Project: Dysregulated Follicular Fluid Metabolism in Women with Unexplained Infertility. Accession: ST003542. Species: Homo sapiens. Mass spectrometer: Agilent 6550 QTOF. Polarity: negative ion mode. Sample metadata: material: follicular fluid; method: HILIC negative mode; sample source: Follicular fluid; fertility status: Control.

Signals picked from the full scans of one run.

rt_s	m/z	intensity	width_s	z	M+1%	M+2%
1262	871.013	1.4e3	85	-	-	-
1262	977.020	1.3e3	152	-	-	-
1262	161.006	1.3e3	12	-	-	-
1262	991.023	1.2e3	96	1	67	98
1262	945.016	1.2e3	75	-	-	-
1262	865.011	1.1e3	87	-	-	-
1262	236.100	1.1e3	31	-	-	-
1262	554.994	9.7e2	25	-	-	-
1262	928.021	8.4e2	15	-	-	-
1262	510.990	8.2e2	15	-	-	-
1263	797.007	1.1e3	72	-	-	-
1263	822.559	1.0e3	42	-	-	-
1263	430.987	8.6e2	11	-	-	-
1263	532.982	8.2e2	24	-	-	-
1264	221.079	1.3e3	20	-	-	-
1264	502.201	1.0e3	129	-	-	-
1264	330.085	9.9e2	14	-	-	-
1264	368.239	9.0e2	26	-	-	-
1264	994.927	8.1e2	4	-	-	-
1265	986.026	8.9e2	32	-	-	-
1265	650.899	8.8e2	6	-	-	-
1265	514.200	8.4e2	40	-	-	-
1266	424.086	9.4e2	51	-	-	-
1266	322.990	9.0e2	31	-	-	-
1270	562.862	1.1e3	10	-	-	-
1270	534.914	1.1e3	9	-	-	-
1273	744.944	1.0e3	9	-	-	-
1273	366.933	1.0e3	14	-	-	-
1275	330.079	9.6e2	34	-	-	-
1276	415.128	1.1e3	47	-	-	-
1278	431.163	1.3e3	246	-	-	-
1278	443.165	1.1e3	63	-	-	-
1281	262.985	1.4e3	19	-	-	-
1281	268.984	1.2e3	20	-	-	-
1281	356.990	1.1e3	43	-	-	-
1281	318.982	1.1e3	22	-	-	-
1281	304.983	1.0e3	46	-	-	-
1281	389.113	1.0e3	60	-	-	-
1281	895.014	1.0e3	74	-	-	-
1281	739.007	9.8e2	45	-	-	-
